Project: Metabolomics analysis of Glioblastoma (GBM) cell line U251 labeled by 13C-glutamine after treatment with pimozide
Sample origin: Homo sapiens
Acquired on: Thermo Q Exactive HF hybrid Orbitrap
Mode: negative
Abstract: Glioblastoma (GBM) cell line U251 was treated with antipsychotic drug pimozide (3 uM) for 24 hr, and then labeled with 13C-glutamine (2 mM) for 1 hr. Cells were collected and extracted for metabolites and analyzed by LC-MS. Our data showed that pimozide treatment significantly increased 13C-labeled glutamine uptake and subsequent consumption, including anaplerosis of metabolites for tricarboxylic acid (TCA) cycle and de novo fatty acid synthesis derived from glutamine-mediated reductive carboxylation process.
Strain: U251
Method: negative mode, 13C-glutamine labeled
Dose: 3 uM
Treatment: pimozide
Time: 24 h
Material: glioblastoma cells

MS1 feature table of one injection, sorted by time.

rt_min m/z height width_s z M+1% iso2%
7.64 710.060 1.8e5 3 - - -
7.65 189.039 2.3e5 6 - - -
7.65 69.009 1.9e5 17 - - -
7.67 155.002 4.4e5 24 - - -
7.67 218.963 4.6e5 14 - - -
7.67 131.046 3.0e5 4 - - -
7.68 103.015 2.0e5 24 - - -
7.69 297.106 6.3e5 3 1 15 -
7.70 154.947 2.9e5 11 - - -
7.70 254.926 1.5e6 2 1 2 -
7.70 149.007 1.4e6 5 - - -
7.70 322.913 4.9e5 2 - - -
7.70 270.900 4.3e5 2 - - -
7.70 268.941 3.4e5 3 - - -
7.70 167.018 3.2e5 6 - - -
7.70 338.888 2.5e5 4 - - -
7.70 300.931 2.3e5 3 - - -
7.70 336.928 2.0e5 2 - - -
7.70 169.014 1.9e5 4 - - -
7.70 145.050 1.9e5 2 - - -
7.70 203.067 1.0e6 1 1 8 -
7.70 131.035 8.5e5 1 - - -
7.70 208.934 6.0e5 1 - - -
7.70 116.928 4.0e5 1 - - -
7.70 210.931 2.5e5 1 - - -
7.70 61.988 8.7e5 2 - - -
7.70 147.030 4.0e5 1 - - -
7.70 134.865 3.9e5 2 - - -
7.70 117.019 3.3e5 1 - - -
7.70 248.918 3.0e5 3 - - -
7.70 115.003 2.3e5 1 - - -
7.71 246.960 1.2e6 3 1 3 -
7.71 136.024 9.9e5 1 - - -
7.71 374.885 2.7e5 2 - - -
7.71 186.939 2.7e5 3 - - -
7.71 121.029 2.5e5 1 - - -
7.71 129.019 2.4e5 1 - - -
7.71 119.017 2.2e5 1 - - -
7.71 138.985 1.1e6 1 - - -
7.71 352.903 6.9e5 2 - - -
7.71 111.009 4.5e5 1 - - -
7.71 94.995 2.6e5 1 - - -
7.71 115.022 1.9e5 1 - - -
7.71 262.934 1.9e5 3 - - -
7.71 154.928 4.9e5 3 - - -
7.71 368.877 2.8e5 2 - - -
7.71 395.083 2.7e5 2 - - -
7.71 366.918 2.4e5 2 - - -
7.71 306.897 4.3e5 3 - - -
7.71 298.931 7.4e5 6 - - -
7.71 404.874 6.7e5 5 - - -
7.71 478.828 3.6e5 2 - - -
7.71 426.856 2.8e5 2 - - -
7.72 358.869 3.9e5 3 - - -
7.72 420.848 2.4e5 2 - - -
7.72 280.141 3.0e5 3 - - -
7.72 180.931 1.3e6 7 - - -
7.72 266.905 5.2e5 5 - - -
7.72 472.819 4.5e5 5 - - -
7.72 238.910 3.6e5 6 - - -
7.72 264.951 3.5e5 2 - - -
7.72 166.961 2.6e5 6 - - -
7.72 592.776 2.0e5 1 - - -
7.72 543.830 1.8e5 3 - - -
7.72 220.900 1.8e5 2 - - -
7.73 373.101 1.1e6 2 - - -
7.73 247.057 8.0e5 3 - - -
7.73 456.845 1.4e6 4 - - -
7.73 554.823 1.3e6 3 - - -
7.73 352.861 1.1e6 5 - - -
7.73 289.032 6.0e5 3 - - -
7.73 576.805 4.6e5 4 - - -
7.73 276.895 3.6e5 3 - - -
7.73 318.876 3.3e5 4 - - -
7.73 387.009 2.8e5 2 - - -
7.73 674.783 2.6e5 2 - - -
7.73 430.856 1.8e5 1 - - -
7.73 450.837 8.8e5 4 - - -
7.73 300.889 7.3e5 6 - - -
7.73 570.796 3.4e5 3 - - -
7.73 427.024 2.3e5 3 - - -
7.73 668.770 2.3e5 1 - - -
7.73 394.846 2.1e5 3 - - -
7.73 641.810 1.9e5 1 - - -
7.73 294.906 1.9e5 2 - - -
7.73 178.940 7.4e5 3 - - -
7.73 296.894 6.8e5 3 - - -
7.73 214.892 3.0e5 5 - - -
7.74 218.932 5.5e5 4 - - -
7.74 316.909 5.4e5 3 - - -
7.74 146.946 2.2e5 3 - - -
7.74 236.902 7.2e5 3 - - -
7.74 306.944 5.3e5 4 - - -
7.74 414.846 4.1e5 2 - - -
7.74 356.861 3.3e5 3 - - -
7.74 428.855 1.4e6 3 - - -
7.74 630.818 1.1e6 3 - - -
7.74 652.800 6.4e5 3 - - -
7.74 728.795 3.2e5 2 - - -
7.74 234.900 2.0e5 2 - - -
7.74 679.808 1.8e5 2 - - -
7.75 390.900 1.4e6 2 - - -
7.75 526.831 3.8e5 3 - - -
7.75 750.778 3.1e5 2 - - -
7.75 523.998 2.8e5 3 - - -
7.75 581.829 2.2e5 2 - - -
7.75 646.792 2.1e5 2 - - -
7.75 334.879 1.1e6 3 - - -
7.75 175.946 2.9e5 4 - - -
7.75 255.913 2.1e5 3 - - -
7.75 512.822 1.9e5 2 - - -
7.75 332.878 1.8e5 2 - - -
7.75 189.052 1.3e6 3 - - -
7.75 548.813 6.8e5 3 - - -
7.75 608.835 4.1e5 2 - - -
7.75 414.885 4.0e5 3 - - -
7.75 369.977 3.5e5 4 - - -
7.76 422.087 2.3e5 3 - - -
7.76 226.977 6.1e5 5 - - -
7.76 132.946 4.0e5 6 - - -
7.76 252.924 7.3e5 6 - - -
7.76 271.999 7.2e5 6 - - -
7.76 568.057 3.6e5 2 - - -
7.76 613.140 8.0e5 3 1 23 -
7.76 685.008 3.3e5 2 - - -
7.77 264.951 2.7e5 2 - - -
7.77 282.962 7.3e5 3 - - -
7.77 356.999 2.4e5 3 - - -
7.78 140.012 2.5e5 3 - - -
7.78 196.895 1.2e6 3 - - -
7.78 402.994 9.9e5 3 1 11 -
7.78 587.029 7.4e5 3 1 16 -
7.78 234.913 3.5e5 6 - - -
7.78 322.044 3.0e5 3 - - -
7.78 286.945 2.8e5 3 - - -
7.78 366.918 1.9e5 3 - - -
7.78 259.022 5.1e5 4 - - -
7.78 306.897 3.4e5 3 - - -
7.78 248.918 2.5e5 4 - - -
7.78 186.939 1.9e5 4 - - -
7.79 352.903 4.5e5 4 - - -
7.79 115.022 2.5e5 1 - - -
7.79 426.856 2.2e5 2 - - -
7.79 114.019 1.8e5 2 - - -
7.79 111.009 5.1e5 2 - - -
7.80 136.024 9.4e5 2 - - -
7.80 261.072 7.3e5 1 1 5 -
7.80 121.030 3.1e5 2 - - -
7.80 115.003 2.5e5 2 - - -
7.80 165.019 6.4e5 2 1 11 -
7.80 147.030 4.3e5 2 - - -
7.80 134.865 5.8e5 3 - - -
7.80 226.985 2.3e5 1 - - -
7.80 132.868 5.6e5 3 - - -
7.80 116.928 4.4e5 2 - - -
7.80 208.934 1.4e6 1 - - -
7.80 254.926 9.5e5 6 - - -
7.80 131.035 7.2e5 1 - - -
7.80 210.931 5.2e5 1 - - -
7.80 117.019 4.1e5 1 - - -
7.80 270.900 3.4e5 5 - - -
7.80 130.958 2.9e5 25 - - -
7.80 129.019 2.2e5 2 - - -
7.80 286.911 2.0e5 1 - - -
7.81 322.913 2.6e5 6 - - -
7.81 268.941 2.3e5 6 - - -
7.81 319.043 5.3e5 4 1 9 -
7.82 154.947 3.3e5 38 - - -
7.83 218.963 5.7e5 36 - - -
7.83 173.957 2.0e5 33 - - -
7.83 342.087 2.9e5 5 - - -
7.84 128.005 3.7e5 37 - - -
7.85 206.967 9.0e5 6 - - -
7.86 274.954 2.5e5 5 - - -
7.86 194.989 8.7e5 28 - - -
7.86 134.047 3.1e5 10 - - -
7.86 276.991 3.0e5 21 1 10 -
7.86 114.990 2.5e5 32 - - -
7.86 344.979 1.9e5 11 - - -
7.87 180.973 9.5e5 24 - - -
7.88 221.060 1.6e6 3 1 8 4
7.88 262.976 6.5e5 19 - - -
7.88 248.960 5.5e5 19 - - -
7.88 243.042 4.6e5 3 1 10 3
7.88 209.004 2.8e5 31 - - -
7.88 102.957 3.2e5 34 - - -
7.90 330.963 2.5e5 16 - - -
7.94 425.080 2.6e5 3 1 19 11
7.94 214.999 2.0e5 70 - - -
7.97 191.067 4.4e5 4 - - -
7.98 364.986 3.6e5 5 - - -
7.99 617.164 2.8e5 3 - - -
8.00 167.018 1.1e6 5 1 4 -
8.00 226.985 3.6e5 4 - - -
8.00 312.972 2.7e5 5 1 10 -
8.00 290.967 2.1e5 3 - - -
8.00 618.160 1.8e5 3 1 34 26
8.00 616.161 1.4e6 3 - - -
8.00 611.145 1.2e6 3 1 27 14
8.00 621.178 4.2e5 4 - - -
8.00 638.143 4.1e5 3 1 22 -
8.00 633.126 3.2e5 3 - - -
8.00 195.013 2.7e5 5 - - -
8.05 164.948 6.0e5 3 - - -
8.05 186.929 4.1e5 4 - - -
8.06 98.956 4.4e5 3 - - -
8.13 300.000 5.9e5 3 - - -
8.14 579.026 1.7e6 3 1 17 5
8.14 601.008 3.6e5 3 1 19 6
8.18 442.016 3.2e5 4 - - -
8.21 402.011 2.7e5 5 1 11 -
8.25 308.978 5.8e5 4 1 6 -
8.27 132.868 3.7e5 31 - - -
8.37 527.969 6.9e5 19 - - -
8.37 504.942 2.4e5 18 - - -
8.37 482.960 1.3e6 25 - - -
8.38 286.911 2.7e5 7 - - -
8.38 376.944 2.4e5 4 1 5 11
8.38 360.970 1.5e6 5 1 8 3
8.38 208.934 1.2e6 7 - - -
8.38 210.931 5.3e5 7 - - -
8.39 428.958 1.8e5 5 - - -
8.40 368.999 8.8e5 4 1 8 -
8.43 134.865 3.6e5 31 - - -
8.44 399.009 3.2e5 4 1 11 -
8.59 213.086 1.1e6 4 1 7 -
8.59 264.951 7.1e5 4 - - -
8.60 232.924 2.5e5 24 - - -
8.60 227.101 2.1e5 4 1 12 -
8.63 225.099 1.8e5 4 - - -
8.66 115.040 2.0e5 59 1 6 -
8.69 236.065 2.3e5 5 - - -
8.69 222.049 1.1e6 5 1 8 -
8.70 328.027 4.3e5 5 1 18 -
8.70 309.131 4.6e5 4 - - -
8.70 155.059 2.6e5 5 - - -
8.71 93.046 2.5e5 5 1 4 -
8.71 331.113 3.0e5 4 1 15 -
8.71 388.944 2.1e5 6 - - -
8.71 110.072 1.8e5 5 - - -
8.72 421.159 2.4e5 6 1 18 -
8.73 241.092 1.1e6 5 1 8 -
8.74 131.083 1.2e6 5 - - -
8.74 307.151 2.2e5 4 1 18 -
8.80 485.198 4.2e5 4 1 21 -
8.81 323.146 2.7e5 4 1 16 -
8.86 418.955 1.8e5 5 - - -
9.00 89.024 1.1e6 347 - - -
9.00 142.982 3.9e5 40 - - -
9.00 87.009 2.5e5 314 - - -
9.04 134.865 3.9e5 16 - - -
9.05 98.972 4.1e5 20 - - -
9.06 132.868 4.0e5 16 - - -
9.06 286.911 2.4e5 16 - - -
9.07 208.934 9.4e5 17 - - -
9.07 210.931 4.7e5 17 - - -
9.07 244.996 2.3e5 4 - - -
9.07 224.989 8.2e5 50 - - -
9.07 567.915 7.0e5 1 1 19 7
9.07 260.965 4.5e5 1 1 14 54
9.07 326.940 2.7e5 1 1 11 -
9.07 182.988 1.9e5 3 - - -
9.08 558.899 8.4e5 1 1 12 -
9.08 306.076 4.5e5 1 1 11 -
9.08 618.921 4.4e5 1 1 21 5
9.08 174.041 4.0e5 1 1 8 -
9.08 283.454 2.8e5 1 2 26 -
9.08 311.093 2.6e5 1 - - -
9.08 195.033 8.6e5 1 - - -
9.08 196.036 3.2e5 1 - - -
9.08 532.443 3.2e5 2 1 11 -
9.08 194.030 2.4e5 1 - - -
9.08 316.039 2.3e5 1 - - -
9.08 134.047 4.0e5 2 1 6 -
9.08 133.014 3.9e5 2 1 6 9
9.08 297.026 3.0e5 2 1 17 -
9.08 137.028 2.6e5 2 - - -
9.08 115.004 2.2e5 1 - - -
9.08 165.019 6.0e5 2 - - -
9.08 299.022 4.6e5 2 1 16 -
9.08 267.016 3.6e5 14 - - -
9.08 356.993 3.5e5 2 1 23 26
9.08 147.030 3.5e5 2 - - -
9.08 245.114 2.3e5 1 - - -
9.08 664.117 1.9e5 2 1 27 -
9.09 326.110 2.8e5 1 1 15 -
9.09 144.030 2.0e5 3 - - -
9.09 216.087 1.2e6 3 1 9 -
9.09 117.019 4.2e5 4 1 6 -
9.09 329.085 4.0e5 1 1 14 -
9.09 227.985 3.4e5 4 - - -
9.09 129.019 2.2e5 10 - - -
9.09 161.046 2.2e5 4 - - -
9.09 175.061 1.9e5 2 - - -
9.10 75.009 4.7e5 354 - - -
9.10 117.056 2.5e5 6 - - -
9.11 303.050 3.7e5 3 - - -
9.11 318.060 2.5e5 3 - - -
9.11 397.081 1.8e5 2 1 17 -
9.12 350.071 2.8e5 2 1 13 -
9.17 134.865 3.8e5 13 - - -
9.21 132.868 3.7e5 13 - - -
9.30 292.070 7.2e5 3 1 11 35
9.34 245.114 3.0e5 4 1 14 -
9.35 172.958 1.6e6 11 - - -
9.35 338.036 4.9e5 6 - - -
9.35 190.018 3.2e5 14 - - -
9.35 218.963 4.2e5 12 - - -
9.35 147.045 5.3e5 5 1 10 -
9.35 262.055 2.0e5 6 1 15 -
9.36 248.033 2.4e5 6 - - -
9.36 232.059 1.7e6 6 1 11 1
9.36 207.049 6.0e5 14 - - -
9.36 260.059 4.0e5 6 1 17 -
9.36 195.013 5.9e5 73 - - -
9.36 174.955 4.1e5 58 - - -
9.36 246.074 3.9e5 6 1 16 -
9.37 154.947 2.8e5 11 - - -
9.38 142.982 5.1e5 58 - - -
9.40 232.924 2.7e5 32 - - -
9.40 481.976 5.2e5 40 - - -
9.40 96.976 3.0e5 58 - - -
9.40 60.016 2.8e5 25 - - -
9.40 176.949 1.8e5 49 - - -
9.41 156.998 1.9e5 52 - - -
9.43 309.112 3.1e5 4 1 14 -
9.49 131.035 1.1e6 8 - - -
9.50 60.016 2.7e5 1 - - -
9.60 208.934 1.1e6 58 - - -
9.60 286.911 3.2e5 40 - - -
9.60 382.550 2.5e5 17 2 28 -
9.62 191.082 2.0e5 5 1 12 -
9.73 277.059 5.0e5 3 1 11 31
9.73 288.908 1.9e5 38 - - -
9.83 72.993 2.7e5 40 - - -
9.86 304.962 5.1e5 41 - - -
9.92 228.980 1.3e6 47 - - -
9.92 302.966 5.5e5 58 - - -
9.92 150.007 4.6e5 59 - - -
9.93 151.004 4.6e5 59 1 5 -
9.93 230.976 2.2e5 32 - - -
9.93 278.114 1.8e5 3 - - -
9.94 150.011 3.2e5 59 - - -
9.94 210.931 6.6e5 40 - - -
9.98 306.957 2.6e5 38 - - -
9.98 212.927 1.9e5 37 - - -
10.03 155.874 1.9e5 29 - - -
10.03 246.990 1.8e5 46 1 14 -
10.05 392.068 5.7e5 2 1 20 31
10.07 331.103 6.6e5 6 - - -
10.08 350.107 1.0e6 6 - - -
10.08 318.082 1.9e5 5 - - -
10.08 146.082 7.9e5 4 - - -
10.08 286.090 1.5e6 5 - - -
10.08 459.195 1.4e6 4 1 20 5
10.08 300.106 5.8e5 4 - - -
10.08 521.982 4.0e5 70 - - -
10.08 370.135 3.6e5 4 1 25 -
10.08 316.081 2.2e5 4 - - -
10.08 236.060 2.2e5 5 - - -
10.08 390.138 1.9e5 5 1 18 -
10.10 88.040 4.6e5 4 - - -
10.10 388.142 2.9e5 5 - - -
10.10 351.110 2.3e5 6 - - -
10.10 281.098 7.4e5 7 1 12 -
10.10 332.095 6.5e5 6 1 14 -
10.10 302.064 2.6e5 4 - - -
10.10 287.094 1.8e5 4 - - -
10.12 349.114 3.9e5 6 - - -
10.12 408.078 3.2e5 6 1 25 41
10.12 428.084 2.1e5 6 1 28 14
10.13 60.016 4.1e5 67 - - -
10.15 155.002 7.4e5 302 - - -
10.15 392.068 5.8e5 3 1 19 27
10.21 144.978 4.8e5 58 - - -
10.24 204.087 4.5e5 4 1 9 -
10.26 136.863 1.8e5 80 - - -
10.32 306.957 3.0e5 53 - - -
10.37 98.972 1.6e6 59 - - -
10.43 212.927 2.0e5 57 - - -
10.44 211.040 6.2e5 58 - - -
10.44 248.986 3.5e5 50 - - -
10.44 230.976 2.5e5 52 1 10 -
10.45 134.865 4.7e5 80 - - -
10.45 157.872 1.9e5 41 - - -
10.51 176.039 4.9e5 6 1 10 -
10.54 145.051 5.3e5 9 1 7 -
10.60 132.868 4.8e5 80 - - -
10.69 155.874 2.5e5 41 - - -
10.70 172.009 2.0e5 57 - - -
10.84 228.980 1.5e6 57 - - -
10.84 299.022 1.0e6 34 1 18 20
10.84 302.966 6.2e5 59 1 18 92
10.84 150.007 5.5e5 63 - - -
10.84 356.993 2.5e5 7 - - -
10.84 279.016 2.2e5 7 - - -
10.84 151.004 5.6e5 62 - - -
10.84 259.130 4.3e5 4 1 13 -
10.84 271.069 3.3e5 5 1 14 -
10.84 170.014 2.0e5 60 - - -
